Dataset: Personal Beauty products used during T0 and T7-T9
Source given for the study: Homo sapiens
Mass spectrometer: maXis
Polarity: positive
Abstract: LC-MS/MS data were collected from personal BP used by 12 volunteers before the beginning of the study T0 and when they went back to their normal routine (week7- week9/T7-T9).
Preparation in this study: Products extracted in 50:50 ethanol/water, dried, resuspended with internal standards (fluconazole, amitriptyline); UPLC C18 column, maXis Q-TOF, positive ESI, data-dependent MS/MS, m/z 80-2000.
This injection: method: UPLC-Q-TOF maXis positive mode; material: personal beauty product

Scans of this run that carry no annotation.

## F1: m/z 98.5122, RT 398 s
98.512(999); 98.058(621)

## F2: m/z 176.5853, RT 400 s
143.051(999); 175.029(985); 114.025(917); 132.037(862)
112.953(848); 134.032(848); 159.036(835); 167.004(807)
166.088(766); 123.029(739); 158.949(671); 97.991(630)
139.005(547); 153.939(493); 119.099(342); 113.934(164)
157.018(123)

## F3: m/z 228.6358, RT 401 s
129.055(999); 171.102(889); 111.042(614); 189.112(325)
101.059(212); 146.987(189); 110.000(178); 150.135(173)
175.079(173); 131.057(165); 134.069(157); 184.080(150)
153.136(144); 175.042(144); 210.151(131); 85.101(123)
156.090(123); 147.063(113)

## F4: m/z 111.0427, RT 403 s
99.015(999); 83.049(913); 111.044(795); 79.017(637)
88.025(637); 90.007(590); 100.009(566); 98.007(551)
96.014(464); 87.004(425); 98.960(378); 109.002(228)
87.088(94)

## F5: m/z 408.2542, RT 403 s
179.089(999); 253.142(927); 250.089(801); 232.077(720)
263.086(684); 233.070(675); 323.102(675); 80.948(612)
268.099(612); 204.077(594); 222.038(594); 251.068(585)
251.135(585); 203.028(549); 206.904(549); 280.139(540)
252.087(504); 319.959(495)

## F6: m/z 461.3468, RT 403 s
444.333(999); 206.110(721); 333.120(703); 359.026(703)
393.034(647); 233.170(611); 151.035(574); 221.044(574)
443.343(564); 119.062(555); 313.274(537); 317.181(537)
149.077(527); 253.140(500); 97.102(490); 187.102(490)
131.073(481); 191.968(481)

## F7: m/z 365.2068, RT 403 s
250.131(999); 253.140(599); 221.031(400); 173.072(339)
161.046(335); 208.090(316); 254.149(302); 167.014(279)
220.949(279); 168.079(260); 196.067(251); 323.087(251)
197.045(246); 263.084(246); 229.113(242); 324.101(237)
98.992(232); 200.988(232)

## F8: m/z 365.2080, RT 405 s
250.134(999); 341.209(735); 263.082(632); 323.092(556)
253.138(540); 166.036(416); 260.136(410); 229.110(389)
227.058(383); 208.083(378); 221.040(378); 238.109(362)
234.091(356); 183.991(351); 264.072(351); 159.084(346)
175.041(340); 203.019(340)

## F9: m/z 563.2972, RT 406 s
333.147(999); 253.143(405); 334.149(295); 561.398(167)
254.143(86); 335.152(71); 253.174(68); 263.082(65)
403.216(51); 185.018(47); 337.390(46); 332.943(42)
321.009(41); 350.115(41); 245.065(40)

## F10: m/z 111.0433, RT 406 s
99.014(999); 91.029(992); 83.050(939); 111.041(526)
87.004(473)

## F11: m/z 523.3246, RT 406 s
253.144(999); 295.189(972); 293.177(433); 296.192(343)
254.145(296); 290.691(223); 230.084(210); 404.086(210)
339.292(200); 468.681(200); 317.170(196); 438.677(193)
371.016(176); 101.985(173); 459.823(173); 195.107(163)
291.121(163); 457.235(163)

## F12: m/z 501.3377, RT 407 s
501.339(999); 253.137(253); 271.102(244); 170.124(219)
269.109(158); 267.062(152); 269.210(152); 135.074(146)
199.972(146); 316.109(143); 188.926(128); 206.893(128)
227.058(128); 315.113(122); 461.056(119); 459.252(116)
333.153(110); 363.181(100)

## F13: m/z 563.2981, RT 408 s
333.145(999); 253.141(731); 334.152(167); 331.166(107)
254.144(73); 517.301(61); 561.268(59); 140.146(57)
185.020(54); 335.149(54); 252.984(53); 245.069(51)
332.754(49); 227.057(48); 337.100(47); 204.091(45)
249.034(43); 301.110(43)

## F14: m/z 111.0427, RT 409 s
83.048(999); 87.007(859); 88.006(837); 96.008(767)
99.013(674); 92.945(500); 99.948(465); 97.031(360)

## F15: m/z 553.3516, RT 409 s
253.141(999); 254.145(224); 548.284(165); 321.241(161)
284.059(134); 538.013(134); 253.174(122); 262.092(120)
388.130(118); 493.000(118); 279.008(116); 189.109(112)
199.093(94); 407.113(92); 505.928(92); 517.298(92)
322.239(90); 518.340(88)

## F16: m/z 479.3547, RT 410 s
253.141(999); 444.337(178); 313.273(113); 129.056(101)
231.158(97); 443.338(62); 314.271(59); 253.185(57)
170.166(55); 462.350(55); 461.350(52); 315.100(52)
223.118(49); 245.071(49); 276.262(47); 76.048(45)
185.017(45); 220.914(43)

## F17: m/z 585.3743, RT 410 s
355.220(999); 238.117(561); 358.130(510); 254.158(496)
253.114(481); 220.937(452); 133.090(438); 387.007(438)
185.022(430); 298.844(408); 118.094(394); 166.996(394)
253.142(387); 416.342(387); 564.036(387); 301.044(372)
301.276(365); 442.808(357)

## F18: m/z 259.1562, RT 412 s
259.156(999); 140.043(501); 176.021(218); 239.004(215)
153.035(199); 195.085(193); 174.997(177); 160.029(161)
186.084(161); 175.023(157); 205.035(145); 156.995(138)
183.183(129); 239.235(106); 173.137(100); 153.168(39)

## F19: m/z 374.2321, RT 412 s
167.005(999); 263.079(734); 333.142(617); 331.142(570)
260.995(539); 186.078(531); 245.069(507); 185.006(492)
333.113(468); 208.971(445); 353.211(414); 119.092(406)
333.181(406); 331.077(398); 336.219(367); 173.127(359)
246.072(351); 293.170(351)

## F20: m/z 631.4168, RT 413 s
401.267(999); 402.271(775); 253.142(619); 405.202(420)
333.151(310); 246.181(221); 197.103(196); 111.035(190)
201.022(187); 336.656(187); 277.152(184); 303.800(184)
387.903(175); 401.051(169); 581.261(169); 628.473(169)
253.914(162); 254.133(162)

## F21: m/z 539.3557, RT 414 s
309.204(999); 253.142(327); 310.208(219); 211.095(47)
254.150(46)

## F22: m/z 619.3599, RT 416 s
309.204(999); 333.145(984); 253.147(533); 310.210(305)
334.147(226); 535.254(220); 259.085(214); 391.101(188)
392.069(188); 337.111(182); 200.118(173); 241.077(167)
410.111(167); 241.995(164); 556.137(164); 326.956(149)
229.048(146); 599.954(146)

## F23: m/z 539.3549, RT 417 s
309.203(999); 253.141(962); 310.205(224); 254.144(218)
507.499(175); 536.266(103); 311.213(100); 245.065(97)
498.479(95); 227.055(94); 416.107(91); 86.031(87)
311.100(86); 321.101(83); 266.942(79); 308.007(79)
247.922(78); 457.830(78)

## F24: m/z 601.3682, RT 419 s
371.220(999); 253.140(465); 372.223(387); 177.131(149)
254.146(143); 207.102(122); 347.069(103); 328.172(99)
208.107(95); 371.299(94); 328.082(87); 263.164(84)
374.097(84); 599.681(84); 191.096(80); 460.041(78)
219.000(77); 344.196(77)

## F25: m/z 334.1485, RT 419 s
123.113(999); 149.096(717); 315.116(669); 187.023(659)
274.030(659); 281.041(630); 298.055(630); 185.009(611)
319.290(592); 227.048(562); 218.921(543); 264.091(543)
273.223(543); 135.049(514); 220.997(504); 203.022(485)
276.319(485); 233.064(475)

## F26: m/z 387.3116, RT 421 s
387.308(999); 131.069(818); 263.045(521); 109.124(478)
113.065(470); 124.877(470); 239.238(470); 313.270(442)
357.874(442); 205.067(427); 75.058(413); 162.913(405)
367.662(391); 312.946(355); 95.083(340); 239.020(326)
75.043(319); 253.140(311)

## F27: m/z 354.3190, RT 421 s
253.143(999); 331.299(814); 333.128(747); 332.310(588)
294.250(571); 263.081(529); 313.305(470); 315.158(420)
117.074(411); 254.130(411); 185.013(395); 111.064(378)
307.024(369); 130.035(361); 219.000(361); 221.038(361)
295.216(353); 315.268(353)

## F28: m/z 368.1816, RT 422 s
253.141(999); 197.064(637); 266.134(612); 245.067(586)
254.139(560); 344.142(551); 131.973(508); 326.162(508)
124.942(474); 168.005(456); 159.114(431); 202.139(405)
303.000(396); 322.824(362); 224.122(353); 229.108(344)
259.091(344); 363.223(327)

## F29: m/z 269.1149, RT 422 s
248.139(999); 187.067(820); 250.136(749); 221.024(738)
196.067(701); 257.229(690); 217.089(654); 150.969(630)
229.109(619); 245.069(606); 128.122(595); 265.113(511)
269.112(476); 203.019(428); 211.210(404); 119.049(392)
188.967(392); 168.100(380)

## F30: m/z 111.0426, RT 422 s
99.011(999); 97.025(816); 87.005(656); 83.046(591)
78.004(520); 96.009(431); 102.029(337); 101.009(313)
111.043(301); 107.098(260)

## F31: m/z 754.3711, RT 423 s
751.516(999); 299.058(802); 754.378(734); 752.517(720)
253.143(571); 526.017(421); 245.091(415); 345.002(401)
239.023(374); 568.222(367); 485.502(360); 497.264(360)
698.158(360); 281.055(353); 265.016(347); 683.382(347)
524.978(340); 603.284(326)

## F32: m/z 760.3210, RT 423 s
760.330(999); 253.139(609); 289.966(561); 392.848(523)
319.031(476); 333.147(466); 442.097(466); 494.161(457)
268.963(447); 531.947(447); 490.953(438); 678.775(400)
281.044(390); 254.139(380); 529.199(371); 657.216(371)
300.903(362); 386.952(324)

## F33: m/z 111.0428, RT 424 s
111.043(999); 88.025(986); 87.003(710); 96.011(552)
99.012(526); 88.893(519); 100.012(434); 109.020(355)
106.013(315); 97.010(302); 80.011(237); 97.025(118)
101.003(112)

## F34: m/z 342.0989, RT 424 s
161.096(999); 342.099(926); 283.158(149); 326.345(119)
280.172(104); 180.999(100); 194.935(97); 229.099(95)
257.092(93); 179.997(90); 135.114(87); 147.118(83)
326.086(83); 289.178(80); 175.037(76); 303.042(74)
340.347(73); 163.072(71)

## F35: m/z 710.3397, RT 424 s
707.490(999); 708.490(640); 710.341(525); 253.142(437)
706.087(354); 708.434(323); 300.062(307); 281.040(302)
346.933(270); 299.060(250); 408.844(250); 202.946(245)
338.918(234); 283.046(229); 365.086(229); 252.065(224)
625.790(224); 471.375(219)

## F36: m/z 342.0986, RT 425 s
342.100(999); 161.096(389); 162.096(112); 147.121(80)
189.120(80); 243.057(80); 322.196(80); 113.072(74)
233.052(72); 228.135(71); 273.287(67); 195.027(65)
179.992(63); 311.201(59); 138.921(58); 176.114(57)
207.986(57); 259.995(57)

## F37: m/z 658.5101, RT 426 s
427.301(999); 658.501(872); 459.315(505); 432.090(494)
428.308(457); 133.122(436); 253.143(436); 427.344(409)
510.028(361); 409.222(356); 454.854(345); 178.125(340)
349.114(313); 245.066(308); 283.182(303); 479.130(292)
276.984(287); 130.046(276)

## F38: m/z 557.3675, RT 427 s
557.364(999); 135.045(227); 213.005(152); 311.169(150)
427.301(148); 254.143(144); 511.258(140); 164.978(134)
161.099(129); 175.066(129); 106.955(127); 198.992(127)
248.191(125); 400.749(117); 253.138(113); 281.041(113)
403.196(113); 221.088(111)

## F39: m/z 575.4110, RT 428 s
575.412(999); 253.142(198); 285.078(176); 201.010(143)
253.908(138); 167.084(136); 395.446(129); 443.918(126)
499.683(126); 451.122(122); 325.089(119); 347.207(119)
294.960(117); 358.247(117); 393.207(117); 448.967(117)
331.208(110); 158.962(105)

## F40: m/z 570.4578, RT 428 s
371.227(999); 337.110(986); 333.148(688); 436.203(437)
204.023(423); 253.141(417); 253.911(417); 456.713(397)
134.090(390); 334.145(390); 427.314(390); 177.131(364)
263.165(357); 239.097(351); 263.094(351); 439.931(344)
133.086(337); 340.179(331)

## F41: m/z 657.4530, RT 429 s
427.301(999); 518.526(582); 253.142(556); 195.007(547)
428.326(495); 319.124(487); 374.040(487); 175.985(460)
254.151(460); 415.025(460); 279.075(452); 414.151(452)
603.406(452); 635.573(426); 419.106(417); 372.277(408)
205.038(400); 425.204(382)

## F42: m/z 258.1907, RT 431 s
258.189(999); 185.014(496); 158.071(481); 139.984(436)
251.018(428); 147.081(383); 202.074(368); 194.982(361)
134.120(330); 210.890(300)

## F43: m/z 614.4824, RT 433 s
614.482(999); 133.085(547); 597.465(407); 253.141(240)
89.059(234); 451.739(234); 557.392(211); 245.066(202)
442.369(202); 117.094(199); 597.524(189); 195.116(176)
557.235(176); 496.201(173); 363.012(170); 480.435(170)
385.148(166); 263.075(150)

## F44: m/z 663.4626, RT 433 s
333.146(999); 253.148(755); 338.117(585); 348.056(552)
199.121(536); 121.016(528); 263.088(528); 172.962(520)
498.599(520); 245.066(504); 580.682(504); 184.949(495)
330.741(479); 628.773(479); 246.076(471); 631.318(471)
390.948(455); 349.121(439)

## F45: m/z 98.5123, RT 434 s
98.512(999); 97.008(511); 87.506(481)

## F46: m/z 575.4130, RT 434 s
575.409(999); 253.139(288); 344.161(140); 254.143(128)
455.252(115); 494.104(110); 216.928(99); 218.045(99)
211.094(96); 186.996(93); 238.141(89); 201.013(86)
263.080(84); 559.390(79); 343.156(74); 572.448(74)
343.228(71); 445.036(71)

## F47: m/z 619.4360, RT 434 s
619.437(999); 311.257(473); 253.143(387); 309.205(287)
263.090(272); 303.024(268); 202.026(258); 387.269(244)
577.343(244); 540.442(239); 542.235(239); 610.861(239)
333.148(234); 310.055(225); 347.184(225); 522.672(220)
312.264(215); 485.345(215)

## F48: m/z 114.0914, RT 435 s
114.090(999); 99.023(291)

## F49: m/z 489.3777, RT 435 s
487.360(999); 341.300(435); 489.378(388); 131.070(293)
253.149(286); 472.383(241); 131.045(201); 471.370(176)
287.126(171); 369.249(171); 90.980(169); 177.120(166)
205.109(157); 149.083(154); 189.081(154); 129.055(152)
471.411(137); 341.169(132)

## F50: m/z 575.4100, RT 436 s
253.139(999); 575.414(766); 343.151(526); 201.017(452)
219.025(321); 492.134(203); 187.000(199); 227.051(196)
282.991(196); 534.803(192); 339.295(186); 254.143(175)
312.116(169); 175.157(162); 311.123(159); 343.895(159)
220.034(155); 371.184(155)

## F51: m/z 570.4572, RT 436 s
253.139(999); 343.156(662); 553.426(381); 129.057(377)
187.007(321); 273.162(276); 133.087(266); 209.118(266)
235.260(266); 338.011(261); 553.603(251); 185.011(246)
370.182(246); 115.965(241); 201.009(231); 195.046(226)
245.069(226); 339.203(221)

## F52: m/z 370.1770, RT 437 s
370.174(999); 347.043(552); 221.221(508); 253.143(491)
358.709(491); 272.053(482); 326.187(482); 215.105(438)
221.029(421); 271.856(412); 307.114(403); 255.844(386)
183.137(377); 312.819(368); 259.992(359); 354.217(359)
331.102(342); 305.146(333)

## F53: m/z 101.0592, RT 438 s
101.059(999); 97.029(448); 98.005(344); 88.023(304)
79.017(299); 83.047(230)

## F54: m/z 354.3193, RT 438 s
331.301(999); 253.140(571); 263.236(553); 312.138(518)
267.234(508); 295.222(508); 354.318(508); 185.020(490)
280.006(490); 179.870(473); 148.982(464); 333.171(464)
221.032(446); 263.078(437); 278.985(437); 310.087(410)
222.237(401); 207.039(392)

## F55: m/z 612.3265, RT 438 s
253.142(999); 382.172(155); 254.144(118); 263.088(73)
255.107(66); 452.850(66); 195.130(64); 133.083(61)
253.197(61); 356.083(58); 509.391(55); 325.154(54)
485.757(54); 255.158(52); 140.879(51); 245.066(51)
267.143(50); 529.370(50)

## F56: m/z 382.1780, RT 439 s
382.177(999); 272.075(293); 253.133(263); 319.057(234)
326.108(209); 318.127(201); 253.155(187); 379.737(187)
280.069(183); 251.103(176); 380.124(168); 186.141(161)
203.025(143); 273.070(143); 329.116(135); 321.219(128)
302.053(124); 295.073(117)

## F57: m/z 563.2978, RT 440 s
333.147(999); 253.141(836); 334.151(328); 254.143(166)
263.084(77); 253.191(75); 292.885(75); 291.960(73)
163.038(72); 155.995(70); 211.095(69); 335.152(69)
335.105(64); 297.040(62); 246.787(59); 255.147(58)
426.110(57); 561.429(55)

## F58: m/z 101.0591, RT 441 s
101.058(999); 90.527(770); 99.534(715); 84.364(660)
88.020(614); 81.518(559); 90.593(275); 79.576(55)

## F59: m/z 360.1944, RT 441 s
232.074(999); 250.085(528); 111.114(427); 251.094(420)
204.086(253); 205.078(247); 196.983(243); 299.144(231)
215.117(212); 323.096(193); 112.118(180); 203.070(177)
162.098(174); 302.156(174); 149.062(171); 177.069(164)
230.875(164); 190.051(152)

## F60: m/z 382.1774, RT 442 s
382.175(999); 272.069(681); 273.069(233); 330.668(216)
349.711(213); 229.090(193); 338.185(183); 325.247(177)
296.149(157); 253.141(147); 340.068(128); 364.315(124)
379.992(115); 263.087(111); 293.054(88); 375.383(72)
341.007(65); 293.252(49)

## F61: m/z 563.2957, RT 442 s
253.142(999); 333.145(630); 334.147(137); 254.147(66)
395.481(52); 111.056(46); 405.210(45); 238.958(41)
271.151(41); 378.343(41); 428.156(41); 190.094(40)

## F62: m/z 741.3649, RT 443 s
382.176(999); 428.750(993); 428.249(638); 279.072(550)
383.179(546); 429.257(455); 378.325(364); 273.171(355)
739.412(291); 428.172(246); 739.583(222); 274.185(219)
431.243(219); 430.760(200); 431.270(200); 290.071(191)
428.810(188); 261.053(182)

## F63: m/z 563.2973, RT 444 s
253.140(999); 254.142(227); 255.144(133); 333.143(131)
211.090(86); 225.043(72); 545.395(70); 253.180(68)
461.180(67); 311.164(65); 334.150(64); 108.082(58)
129.053(57); 251.166(56); 402.182(56); 95.089(55)
493.693(55); 211.098(50)

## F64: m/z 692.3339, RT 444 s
333.143(999); 378.338(679); 382.180(663); 311.154(648)
379.341(640); 384.234(534); 485.240(526); 387.222(496)
424.204(488); 485.717(488); 494.201(473); 383.178(465)
385.140(465); 539.799(465); 205.189(450); 381.326(389)
367.140(374); 671.368(374)

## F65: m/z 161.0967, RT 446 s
161.098(999); 146.074(139); 105.072(59); 146.970(55)
93.070(51); 131.084(51); 150.069(41); 143.997(35)
147.108(29)

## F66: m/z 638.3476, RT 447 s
311.166(999); 333.146(852); 339.143(471); 485.217(410)
385.135(390); 485.716(334); 161.097(312); 403.144(298)
135.044(283); 312.167(267); 486.224(238); 349.114(166)
404.144(138); 136.050(121); 370.108(112); 334.141(110)
387.123(106); 113.064(96)

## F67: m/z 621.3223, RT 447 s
311.164(999); 161.094(310); 312.171(245); 135.043(196)
619.437(129); 619.765(128); 415.172(102); 584.075(99)
253.146(95); 619.265(92); 311.235(87); 593.389(85)
147.043(83); 177.058(83); 202.844(80); 427.166(80)
311.110(77); 478.450(77)

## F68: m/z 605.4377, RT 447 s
605.437(999); 575.385(362); 333.146(327); 365.155(259)
589.405(195); 511.296(192); 576.394(192); 461.339(189)
147.074(183); 297.095(177); 322.178(168); 379.168(168)
395.106(165); 285.105(159); 323.139(156); 355.116(156)
203.017(153); 461.240(153)

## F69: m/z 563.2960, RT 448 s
253.142(999); 333.145(391); 254.141(121); 191.019(102)
252.760(100); 496.205(99); 249.009(95); 416.079(95)
130.055(92); 211.094(88); 351.152(87); 402.127(85)
397.242(81); 473.371(81); 479.202(81); 334.145(80)
406.207(80); 255.152(78)

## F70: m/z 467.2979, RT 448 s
467.298(999); 427.034(475); 228.104(431); 109.971(349)
227.091(333); 265.197(333); 241.216(328); 383.098(306)
445.179(268); 133.083(262); 169.011(262); 254.146(257)
320.094(257); 401.214(257); 444.119(251); 465.159(251)
415.321(229); 439.877(229)

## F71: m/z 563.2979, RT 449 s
253.142(999); 254.142(497); 333.145(417); 199.126(195)
543.398(158); 334.150(156); 531.214(154); 206.210(147)
299.064(141); 463.522(138); 254.180(130); 202.074(125)
434.141(125); 113.065(123); 546.423(123); 334.246(121)
374.188(121); 214.059(112)

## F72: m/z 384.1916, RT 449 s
384.193(999); 272.082(163); 260.164(144); 233.134(134)
270.981(127); 272.059(122); 245.125(115); 311.064(112)
339.240(110); 190.086(100); 339.046(78); 329.798(39)
345.933(15)

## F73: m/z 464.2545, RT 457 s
103.051(999); 250.089(891); 204.081(465); 232.074(443)
251.089(443); 442.123(323); 279.138(297); 443.143(263)
222.981(258); 121.059(250); 385.132(245); 110.913(237)
286.073(228); 101.073(220); 310.062(215); 310.206(211)
397.163(211); 149.079(194)

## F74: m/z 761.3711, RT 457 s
400.165(999); 402.162(155); 401.173(128); 398.249(116)
384.185(112); 505.101(90); 570.775(90); 400.108(84)
226.995(79); 143.009(75); 399.270(75); 233.820(74)
493.172(74); 177.107(72); 244.736(71); 421.237(71)
334.159(70); 453.176(70)
